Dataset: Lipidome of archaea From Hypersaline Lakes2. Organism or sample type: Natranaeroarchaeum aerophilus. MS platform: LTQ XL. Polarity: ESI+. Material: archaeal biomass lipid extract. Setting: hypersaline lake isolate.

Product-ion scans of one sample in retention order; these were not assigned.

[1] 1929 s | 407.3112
m/z: 342.2439; 360.1667; 361.0922; 362.1963; 363.1843; 388.8933; 391.1035
Relative intensity: 1; 100; 26; 4; 1; 2; 1

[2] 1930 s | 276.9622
m/z: 137.0124; 165.0996; 198.9503; 217.0166; 234.9500; 258.8622
Relative intensity: 3; 2; 19; 100; 7; 3

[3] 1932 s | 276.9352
m/z: 71.0935; 199.0364; 215.0358; 217.0136; 231.0095; 259.2684
Relative intensity: 5; 12; 8; 100; 4; 7

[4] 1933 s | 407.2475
m/z: 342.2461; 360.1336; 361.1407; 362.1443; 363.2136; 370.1546; 388.9604; 405.0047; 407.2459
Relative intensity: 1; 100; 25; 3; 1; 1; 2; 1; 5

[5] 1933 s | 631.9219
m/z: 207.1011; 216.9172; 248.9409; 276.9827; 291.1218; 378.2058; 404.0112; 406.1336; 407.3901; 585.2203; 612.9641; 613.9636; 614.9702; 630.3042
Relative intensity: 1; 3; 56; 17; 1; 9; 2; 100; 1; 2; 1; 2; 3; 1

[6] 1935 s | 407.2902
m/z: 360.2275; 361.1977; 362.1588; 388.9114; 391.0623
Relative intensity: 100; 25; 3; 2; 1

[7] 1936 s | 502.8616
m/z: 249.0037; 276.9887; 278.0116; 291.0474; 306.9789; 383.9388; 385.1248; 434.2133; 456.6842; 467.0260; 482.8297; 483.9330; 484.8723; 485.9901; 487.0186; 501.0628
Relative intensity: 46; 100; 1; 5; 1; 11; 2; 1; 2; 1; 6; 4; 5; 2; 1; 2

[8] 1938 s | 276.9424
m/z: 97.1142; 159.0870; 199.0099; 215.0734; 217.0186; 258.8763
Relative intensity: 4; 2; 12; 16; 100; 4

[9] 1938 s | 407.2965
m/z: 360.1593; 361.2036; 362.1916; 363.1341; 389.0390
Relative intensity: 100; 28; 3; 1; 1

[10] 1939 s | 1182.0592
m/z: 382.0822; 384.2808; 406.2549; 417.9481; 519.1957; 562.3698; 634.9959; 668.1766; 782.3443; 797.4346; 798.6550; 887.1447; 918.8782; 940.7088; 1115.4836; 1118.9465; 1120.9783; 1127.9689; 1145.0012; 1145.8295; 1147.0129; 1161.4561; 1162.6946; 1163.7365; 1164.9752; 1173.9136; 1179.7158; 1180.5039
Relative intensity: 16; 13; 100; 15; 27; 15; 14; 17; 14; 48; 62; 31; 23; 20; 15; 32; 23; 14; 15; 17; 36; 31; 36; 42; 64; 33; 49; 25

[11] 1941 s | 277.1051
m/z: 148.8916; 164.1328; 199.0078; 215.0685; 216.9755; 258.8670
Relative intensity: 3; 3; 13; 5; 100; 18

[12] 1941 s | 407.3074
m/z: 360.2220; 361.1945; 362.1623; 363.1853; 389.0396; 390.9995
Relative intensity: 100; 22; 3; 1; 2; 1

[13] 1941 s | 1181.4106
m/z: 406.2557; 439.2878; 523.3570; 645.0514; 791.5395; 796.5734; 797.4681; 805.0636; 819.3439; 830.4651; 841.0439; 903.7085; 940.4333; 943.3494; 955.4009; 968.4102; 1067.0078; 1077.1348; 1143.5698; 1151.2020; 1152.0229; 1157.4617; 1161.4036; 1163.3477; 1164.2560; 1166.1854; 1178.1155; 1179.3691
Relative intensity: 70; 32; 31; 27; 29; 33; 53; 43; 41; 47; 57; 31; 29; 45; 40; 35; 38; 46; 34; 28; 52; 27; 37; 37; 90; 35; 28; 100

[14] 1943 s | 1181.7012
m/z: 256.0166; 277.0463; 383.9996; 406.1729; 407.0591; 545.1155; 635.3478; 797.2565; 798.4252; 799.3432; 906.1478; 912.7899; 948.6431; 1042.1156; 1059.7054; 1104.3379; 1115.8152; 1121.3414; 1127.1238; 1134.7550; 1144.3236; 1145.3173; 1158.1584; 1162.3368; 1163.2936; 1165.6760; 1172.2793; 1179.3467
Relative intensity: 19; 24; 17; 40; 24; 18; 26; 50; 57; 24; 22; 39; 16; 29; 21; 20; 19; 30; 27; 19; 40; 37; 38; 60; 31; 38; 24; 100

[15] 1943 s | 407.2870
m/z: 342.1991; 360.1313; 361.1488; 362.2482; 362.9890; 388.9897; 405.1426
Relative intensity: 1; 100; 29; 4; 1; 2; 2

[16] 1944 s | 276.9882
m/z: 95.0333; 177.1378; 178.8386; 199.0622; 217.0272; 259.0625
Relative intensity: 3; 3; 2; 17; 100; 11

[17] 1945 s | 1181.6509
m/z: 294.3259; 315.2984; 406.3618; 725.4017; 797.3257; 798.2452; 812.9042; 866.0306; 890.1008; 917.6528; 929.0245; 937.0107; 940.3481; 951.8345; 972.9783; 997.5016; 1077.7715; 1085.1008; 1102.6783; 1132.6410; 1135.2859; 1145.1582; 1146.2775; 1147.0117; 1162.1520; 1163.1528; 1164.1497; 1179.4478
Relative intensity: 39; 25; 56; 25; 44; 30; 23; 43; 20; 23; 22; 24; 20; 80; 28; 33; 40; 34; 50; 21; 38; 45; 23; 66; 100; 81; 26; 19

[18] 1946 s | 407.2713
m/z: 360.1302; 361.1601; 362.2158; 389.0316; 404.9888
Relative intensity: 100; 28; 3; 2; 1

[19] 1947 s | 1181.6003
m/z: 249.1201; 406.1470; 453.1182; 525.3625; 562.4837; 634.9047; 797.2624; 804.4317; 825.5818; 913.3654; 917.4890; 928.7783; 940.5520; 968.7400; 991.1025; 1043.7180; 1066.7495; 1102.8820; 1122.9473; 1135.0903; 1144.1785; 1145.0385; 1146.6631; 1147.2800; 1151.2715; 1156.8950; 1173.6418; 1179.5391
Relative intensity: 11; 100; 14; 17; 23; 13; 38; 17; 13; 11; 12; 11; 14; 30; 17; 18; 22; 12; 34; 24; 25; 23; 22; 19; 25; 17; 12; 25

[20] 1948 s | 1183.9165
m/z: 292.9814; 309.0264; 356.8634; 397.2161; 401.1057; 406.2302; 603.1555; 616.9625; 618.2822; 619.1276; 621.1011; 622.1329; 639.0219; 641.1412; 665.1806; 709.0563; 723.2276; 841.0693; 937.3677; 1008.2116; 1017.4792; 1147.3091; 1148.7036; 1164.5078; 1165.3683; 1167.0063; 1168.2186; 1181.3712
Relative intensity: 3; 2; 3; 2; 2; 5; 3; 3; 2; 3; 100; 23; 5; 13; 2; 3; 2; 2; 2; 2; 4; 2; 2; 4; 7; 68; 22; 2

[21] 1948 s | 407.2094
m/z: 360.1228; 361.1660; 362.2134; 388.9855; 404.9722
Relative intensity: 100; 28; 4; 2; 1

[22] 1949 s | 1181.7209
m/z: 406.2073; 406.9833; 529.3031; 637.0466; 667.5438; 683.7863; 756.6429; 797.4014; 927.1716; 939.2604; 981.4230; 1050.7886; 1087.5482; 1098.8292; 1103.5524; 1119.1865; 1121.8350; 1122.9655; 1126.8269; 1134.8406; 1142.7156; 1144.8066; 1146.1219; 1147.6117; 1157.7063; 1161.2189; 1163.3699; 1180.0558
Relative intensity: 78; 24; 25; 48; 28; 26; 54; 79; 72; 49; 24; 27; 21; 27; 31; 27; 69; 25; 23; 40; 54; 56; 26; 23; 26; 24; 51; 100

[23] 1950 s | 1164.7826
m/z: 249.0257; 567.2284; 617.3898; 837.0300; 840.3978; 855.4028; 871.6396; 890.3475; 901.2338; 916.6417; 939.4495; 943.4665; 955.3130; 971.3593; 1021.0193; 1105.2426; 1107.5391; 1129.1868; 1131.5229; 1132.5378; 1133.4706; 1138.9009; 1145.3394; 1146.4821; 1147.3130; 1148.2140; 1149.2496; 1162.2488
Relative intensity: 17; 6; 8; 6; 5; 6; 7; 8; 5; 9; 6; 5; 8; 5; 11; 8; 5; 6; 32; 20; 34; 6; 75; 62; 100; 11; 6; 8

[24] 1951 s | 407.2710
m/z: 360.1293; 361.1174; 362.1585; 370.2868; 388.8243; 405.0298
Relative intensity: 100; 30; 4; 1; 2; 2

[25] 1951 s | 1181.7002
m/z: 317.7864; 406.2149; 492.5165; 527.2081; 621.2263; 637.0638; 638.9622; 775.4550; 797.8036; 823.6578; 914.5139; 922.4765; 940.5034; 1005.3447; 1089.5054; 1097.4143; 1115.5968; 1126.6636; 1130.2720; 1135.8411; 1142.7805; 1144.3043; 1162.6055; 1163.3667; 1164.4618; 1165.5095; 1179.0840; 1179.7994
Relative intensity: 20; 90; 20; 21; 32; 20; 41; 40; 29; 31; 26; 37; 20; 32; 18; 22; 22; 67; 27; 30; 25; 22; 100; 54; 28; 26; 44; 22

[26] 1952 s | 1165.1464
m/z: 248.9051; 406.3259; 547.3718; 580.9227; 584.0203; 603.1771; 604.4327; 619.2236; 621.0284; 653.4517; 709.7089; 874.7809; 915.2256; 916.7713; 919.1723; 929.2188; 939.3813; 979.4568; 997.5170; 1129.2495; 1131.3181; 1132.3582; 1133.4023; 1134.3409; 1145.2897; 1146.3853; 1147.3839; 1148.3967
Relative intensity: 14; 8; 5; 9; 5; 5; 6; 5; 14; 6; 6; 6; 8; 6; 5; 6; 11; 7; 8; 5; 22; 19; 50; 18; 54; 35; 100; 37

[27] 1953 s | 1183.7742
m/z: 308.9835; 340.9016; 353.0556; 406.2450; 527.2101; 603.2545; 620.9651; 622.1069; 639.1131; 640.2232; 641.1080; 705.0395; 708.9247; 723.1473; 749.4423; 799.3826; 814.5666; 840.9157; 937.5584; 1148.9937; 1153.4900; 1163.4645; 1164.4146; 1165.2411; 1166.5811; 1167.2615; 1168.2546; 1181.5540
Relative intensity: 2; 2; 2; 5; 2; 2; 100; 32; 9; 1; 11; 2; 3; 2; 2; 2; 1; 2; 2; 2; 3; 2; 3; 7; 10; 46; 18; 2

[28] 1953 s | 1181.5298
m/z: 562.3954; 571.0341; 796.0093; 797.3198; 847.8602; 903.1429; 908.1220; 939.4946; 959.3337; 985.2302; 988.3782; 1011.7495; 1032.7716; 1033.7983; 1057.5155; 1119.0750; 1123.4823; 1128.6534; 1136.3516; 1138.3237; 1147.3381; 1149.8047; 1162.8730; 1163.5054; 1164.3710; 1165.3513; 1170.7456; 1179.3651
Relative intensity: 38; 15; 21; 18; 15; 13; 23; 14; 27; 68; 15; 16; 23; 15; 22; 33; 15; 13; 60; 33; 27; 32; 100; 31; 21; 16; 13; 58

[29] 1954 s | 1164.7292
m/z: 248.9718; 545.3779; 599.2632; 617.0346; 619.1830; 621.0847; 828.1874; 855.2278; 889.0062; 890.7255; 899.4929; 915.3672; 916.2568; 917.5998; 939.2514; 947.1089; 976.9868; 977.8848; 986.8936; 1039.5331; 1128.0082; 1131.2323; 1132.4880; 1133.4954; 1145.3392; 1146.4069; 1147.2651; 1162.2964
Relative intensity: 24; 5; 5; 5; 9; 5; 5; 5; 9; 7; 5; 6; 5; 10; 7; 8; 12; 6; 6; 5; 9; 30; 27; 37; 100; 54; 68; 8

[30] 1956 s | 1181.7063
m/z: 360.3169; 363.0250; 406.1925; 562.4550; 632.2188; 639.1265; 641.1596; 723.2766; 797.3298; 845.2313; 881.1424; 889.1823; 910.4572; 925.0302; 1036.1012; 1063.6875; 1089.5321; 1116.4731; 1119.2078; 1120.7485; 1128.8220; 1144.9839; 1147.4843; 1162.3462; 1163.3083; 1164.2554; 1165.3524; 1179.7994
Relative intensity: 10; 10; 33; 17; 11; 50; 11; 10; 21; 12; 23; 31; 13; 28; 24; 14; 14; 14; 27; 10; 11; 15; 12; 49; 26; 21; 14; 100

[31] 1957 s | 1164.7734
m/z: 248.8851; 567.1995; 599.1768; 617.2130; 618.9759; 721.3091; 869.2296; 887.0437; 889.2728; 917.6036; 944.4465; 977.6577; 985.0913; 1009.1346; 1063.5466; 1101.3828; 1121.9349; 1127.4478; 1129.2516; 1131.2162; 1132.2721; 1133.4706; 1137.9446; 1145.2490; 1146.3352; 1147.4004; 1148.1342; 1163.0901
Relative intensity: 12; 5; 7; 6; 7; 6; 5; 6; 10; 9; 5; 8; 9; 7; 6; 5; 5; 4; 4; 39; 33; 36; 6; 100; 65; 83; 4; 5

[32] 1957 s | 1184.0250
m/z: 309.1866; 353.0274; 357.1340; 362.8784; 406.3668; 602.9442; 618.4749; 619.1749; 620.9634; 622.1948; 639.1425; 640.2083; 641.0858; 661.0988; 907.1821; 937.5639; 942.9526; 999.4439; 1017.5041; 1073.7312; 1153.4338; 1165.2986; 1166.5179; 1167.2898; 1168.2195; 1170.6855; 1181.5747; 1182.4922
Relative intensity: 2; 2; 5; 2; 4; 2; 2; 4; 100; 29; 23; 4; 43; 2; 2; 2; 2; 2; 3; 2; 4; 6; 13; 37; 19; 2; 3; 2

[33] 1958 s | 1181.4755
m/z: 406.1763; 407.2942; 519.2145; 561.4106; 562.6630; 591.1776; 602.4609; 639.1970; 713.0945; 797.2222; 842.4590; 907.0137; 913.7339; 932.7238; 961.3206; 1102.3163; 1121.5281; 1126.8046; 1128.2997; 1144.7258; 1146.2147; 1150.6406; 1161.1763; 1162.3521; 1163.3776; 1164.2375; 1172.5200; 1179.3577
Relative intensity: 45; 30; 42; 37; 88; 34; 35; 31; 32; 67; 43; 65; 28; 55; 42; 33; 36; 36; 57; 28; 39; 53; 30; 100; 97; 76; 42; 82

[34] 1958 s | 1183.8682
m/z: 352.9514; 356.7163; 362.9573; 406.2466; 407.1766; 562.1516; 572.9612; 603.1087; 619.1567; 620.9871; 622.0256; 639.1762; 640.3354; 641.1210; 665.2029; 911.2774; 937.5984; 999.5024; 1017.6227; 1123.1488; 1153.4539; 1164.4688; 1165.1066; 1165.9626; 1166.6050; 1167.2705; 1168.2666; 1181.7427
Relative intensity: 2; 2; 3; 3; 1; 1; 2; 1; 3; 100; 30; 23; 3; 32; 2; 2; 3; 3; 2; 2; 6; 2; 3; 2; 6; 37; 17; 2

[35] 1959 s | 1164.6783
m/z: 248.9233; 304.9152; 599.0712; 601.0810; 617.0529; 618.9360; 857.1188; 859.2238; 861.3196; 871.2925; 889.4248; 903.4229; 916.0206; 916.6325; 976.2170; 977.4300; 978.5076; 994.9704; 1048.5568; 1052.1312; 1081.6658; 1131.3217; 1132.3260; 1133.4065; 1145.3541; 1146.2874; 1147.4207; 1162.9775
Relative intensity: 14; 4; 6; 5; 8; 6; 6; 6; 4; 7; 6; 3; 4; 5; 4; 4; 5; 4; 3; 3; 6; 26; 22; 25; 100; 59; 71; 11

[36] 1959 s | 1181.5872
m/z: 301.2554; 344.7581; 384.1143; 396.9254; 562.3906; 600.9943; 637.0654; 639.2272; 671.4362; 685.4461; 727.1390; 781.4095; 798.1855; 908.0342; 909.1058; 912.5420; 924.3829; 1077.8748; 1120.0400; 1127.2522; 1138.6256; 1143.4226; 1144.8700; 1145.4851; 1147.7463; 1161.2212; 1162.2439; 1179.0195
Relative intensity: 13; 10; 7; 8; 8; 5; 6; 100; 9; 7; 7; 9; 9; 7; 5; 9; 7; 7; 12; 6; 11; 7; 5; 14; 17; 52; 20; 8

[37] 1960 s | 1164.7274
m/z: 248.8719; 585.0777; 598.9606; 616.9932; 618.6901; 621.1827; 857.4362; 861.3770; 869.1060; 871.1838; 889.3955; 915.4089; 916.4634; 921.1446; 971.3093; 977.5010; 978.4974; 979.4592; 1067.2158; 1131.5519; 1132.5906; 1133.4053; 1144.6927; 1145.3580; 1146.2795; 1147.2485; 1148.2924; 1163.0942
Relative intensity: 15; 6; 7; 7; 14; 4; 4; 5; 5; 4; 5; 6; 6; 5; 4; 10; 9; 4; 5; 44; 10; 25; 8; 100; 48; 53; 5; 5

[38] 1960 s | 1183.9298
m/z: 270.9678; 313.0363; 362.9584; 453.1695; 603.3055; 617.1027; 618.6916; 619.4140; 621.0607; 622.0910; 639.0678; 640.1962; 641.1850; 840.9600; 907.1516; 911.4324; 937.4355; 942.8237; 1017.2968; 1073.2422; 1123.3879; 1153.3979; 1163.9456; 1165.2798; 1166.0814; 1167.2020; 1168.2981; 1182.2543
Relative intensity: 3; 2; 4; 2; 2; 4; 3; 2; 100; 23; 33; 6; 61; 2; 2; 2; 3; 2; 2; 2; 1; 6; 2; 6; 4; 43; 17; 4

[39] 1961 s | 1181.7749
m/z: 341.1714; 362.7123; 406.3417; 452.1165; 455.1560; 573.3442; 621.4308; 637.3089; 639.0450; 639.7162; 700.2291; 826.3526; 846.9763; 865.4807; 885.6198; 899.3022; 907.6441; 914.5105; 935.3702; 1013.1829; 1111.2029; 1114.6514; 1120.9786; 1136.4276; 1162.9503; 1164.2992; 1170.6060; 1179.8683
Relative intensity: 6; 16; 5; 5; 5; 7; 6; 9; 100; 5; 5; 4; 5; 5; 7; 5; 7; 10; 6; 6; 4; 8; 4; 10; 14; 7; 8; 27

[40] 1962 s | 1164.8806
m/z: 248.8931; 547.3306; 598.9846; 618.9915; 621.1079; 871.1797; 875.0873; 885.1967; 889.0955; 890.4564; 899.2434; 913.2200; 916.5188; 917.6384; 925.5510; 931.1436; 977.4942; 995.4954; 1127.5322; 1128.5151; 1131.3416; 1132.3687; 1133.4186; 1145.2770; 1146.2949; 1147.3652; 1162.4865; 1163.3379
Relative intensity: 7; 3; 7; 6; 4; 6; 3; 3; 6; 5; 6; 4; 3; 6; 3; 3; 8; 6; 8; 3; 35; 15; 33; 100; 45; 62; 3; 6

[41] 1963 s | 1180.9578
m/z: 276.8185; 341.2957; 406.3256; 525.0843; 562.1553; 616.9689; 636.9577; 707.1884; 795.5859; 797.4912; 818.3056; 826.5187; 829.3373; 855.4631; 891.6647; 967.1741; 993.5191; 1015.3333; 1085.9740; 1093.8291; 1099.0107; 1122.4988; 1134.2478; 1162.5364; 1163.5977; 1172.9689; 1178.2845; 1179.3464
Relative intensity: 24; 27; 44; 27; 22; 78; 97; 25; 35; 100; 41; 27; 22; 26; 22; 84; 28; 24; 34; 20; 23; 42; 26; 47; 68; 58; 45; 100

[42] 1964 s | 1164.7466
m/z: 248.8756; 445.3110; 584.8992; 599.1309; 600.9941; 603.2230; 605.2181; 619.2018; 823.3342; 848.9561; 869.1269; 871.0601; 889.3087; 915.4689; 916.5851; 917.5878; 919.0564; 973.2350; 977.5612; 978.4947; 995.3171; 1131.3229; 1132.2715; 1133.3794; 1145.2588; 1146.3358; 1147.3274; 1148.5472
Relative intensity: 17; 4; 4; 7; 9; 4; 5; 8; 5; 4; 8; 4; 7; 7; 8; 12; 5; 4; 12; 5; 6; 49; 22; 36; 100; 64; 57; 6

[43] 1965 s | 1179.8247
m/z: 362.8492; 406.3201; 479.3530; 591.6081; 617.1846; 637.2332; 789.5157; 797.4033; 873.6813; 903.4894; 907.1919; 966.7764; 967.3765; 983.9522; 987.4006; 992.7867; 1043.1045; 1064.9792; 1102.6099; 1118.7871; 1122.1770; 1133.0081; 1142.7111; 1148.2738; 1151.0569; 1161.9863; 1163.5996; 1177.5535
Relative intensity: 31; 63; 34; 39; 59; 27; 42; 32; 23; 29; 25; 27; 55; 28; 27; 29; 34; 28; 49; 23; 41; 25; 22; 29; 41; 95; 31; 100

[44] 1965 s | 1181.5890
m/z: 362.9010; 406.1880; 562.2578; 619.2212; 637.1548; 639.0062; 645.0369; 689.6755; 754.2846; 855.4263; 907.2864; 924.6707; 939.1443; 967.0873; 968.2689; 995.3859; 1014.5530; 1093.0660; 1118.8411; 1121.3694; 1126.7673; 1134.7858; 1145.0529; 1161.4653; 1162.4501; 1163.3018; 1164.5000; 1179.5490
Relative intensity: 13; 11; 10; 16; 10; 100; 3; 4; 5; 3; 4; 4; 5; 11; 3; 3; 4; 3; 3; 5; 7; 7; 5; 9; 16; 12; 8; 4

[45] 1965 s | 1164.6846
m/z: 248.9543; 599.0318; 601.2399; 603.0086; 617.2007; 619.1833; 869.3609; 871.0937; 889.6759; 898.9713; 914.3911; 915.6082; 916.6633; 917.5430; 977.5334; 978.4267; 979.3098; 1011.1326; 1033.3069; 1086.1814; 1128.3086; 1131.2776; 1132.3640; 1133.2854; 1145.4165; 1146.3716; 1147.3264; 1162.5078
Relative intensity: 13; 3; 3; 3; 3; 6; 4; 3; 4; 2; 3; 11; 7; 2; 9; 6; 4; 2; 3; 3; 3; 35; 21; 15; 100; 62; 37; 5

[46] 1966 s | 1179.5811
m/z: 249.0267; 363.0338; 405.3962; 408.8410; 511.4415; 587.4326; 616.6708; 635.1594; 637.1166; 797.2134; 839.8193; 852.5866; 884.5477; 913.8450; 984.4675; 1015.5320; 1020.7109; 1087.7391; 1092.7461; 1095.2990; 1121.7922; 1129.7107; 1141.5908; 1142.3577; 1143.5259; 1160.3293; 1161.5227; 1177.3094
Relative intensity: 13; 16; 14; 13; 15; 14; 18; 31; 51; 18; 19; 33; 18; 25; 18; 20; 38; 16; 13; 18; 14; 17; 22; 13; 13; 27; 100; 34

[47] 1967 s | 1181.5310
m/z: 341.0415; 362.9527; 445.0810; 535.1785; 559.0496; 589.2889; 606.8264; 619.2403; 637.1302; 639.0618; 666.1693; 711.2981; 882.0730; 891.2076; 907.0071; 909.4894; 939.5479; 967.2686; 1019.4644; 1071.0905; 1128.2994; 1146.2117; 1151.5935; 1153.5369; 1159.0618; 1162.9805; 1164.5034; 1179.3505
Relative intensity: 8; 28; 4; 6; 6; 5; 6; 11; 9; 100; 5; 4; 4; 5; 5; 4; 4; 5; 5; 5; 5; 7; 5; 6; 4; 17; 8; 8

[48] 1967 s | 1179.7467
m/z: 363.0647; 442.4402; 474.2096; 507.3748; 569.3610; 613.3271; 617.1180; 629.4450; 661.0493; 697.2967; 875.0066; 891.6874; 907.3351; 909.4133; 912.9590; 913.8108; 1012.0500; 1016.2753; 1044.9113; 1090.4479; 1107.5872; 1115.0972; 1134.5901; 1153.5641; 1159.6418; 1161.4131; 1170.0945; 1177.7377
Relative intensity: 97; 18; 16; 14; 19; 30; 100; 18; 34; 15; 31; 31; 27; 25; 16; 18; 18; 22; 20; 40; 51; 19; 18; 23; 50; 40; 26; 99

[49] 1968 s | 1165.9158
m/z: 248.9037; 585.1125; 589.1187; 599.0688; 601.0233; 603.1713; 617.1026; 619.0552; 621.2147; 871.2111; 873.0789; 887.3459; 915.4958; 916.5215; 917.5010; 918.5970; 943.4456; 945.1928; 978.5307; 979.6098; 1131.3429; 1132.2479; 1133.3032; 1134.3905; 1145.2811; 1146.2783; 1147.3114; 1148.3773
Relative intensity: 17; 5; 4; 5; 4; 5; 4; 5; 40; 7; 5; 5; 8; 9; 5; 5; 4; 4; 9; 6; 38; 38; 29; 22; 77; 80; 100; 41

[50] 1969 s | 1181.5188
m/z: 340.9142; 350.3737; 362.9402; 369.0941; 406.0879; 407.4088; 517.1976; 564.1747; 618.8286; 637.0418; 637.9309; 639.1879; 797.1817; 798.8932; 907.0046; 940.3518; 967.5281; 968.3511; 969.4763; 997.5744; 1121.8474; 1145.4493; 1147.2114; 1163.3030; 1164.4534; 1171.0912; 1179.1748; 1181.5161
Relative intensity: 9; 4; 10; 7; 10; 5; 4; 5; 20; 16; 4; 100; 6; 6; 7; 5; 7; 6; 5; 5; 6; 4; 8; 14; 5; 11; 22; 18

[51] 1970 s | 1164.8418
m/z: 248.9718; 340.7648; 581.3670; 599.0004; 603.3541; 616.9584; 619.0613; 620.8531; 710.3239; 862.4268; 889.1814; 890.2695; 911.3135; 915.5485; 916.6126; 917.5117; 943.2796; 977.2797; 978.4482; 979.6033; 1082.1714; 1083.2554; 1131.2292; 1132.3639; 1133.3596; 1145.2959; 1146.3469; 1147.3181
Relative intensity: 16; 6; 3; 5; 2; 3; 11; 4; 3; 3; 3; 3; 2; 5; 5; 4; 5; 11; 6; 5; 2; 3; 36; 23; 16; 100; 46; 43
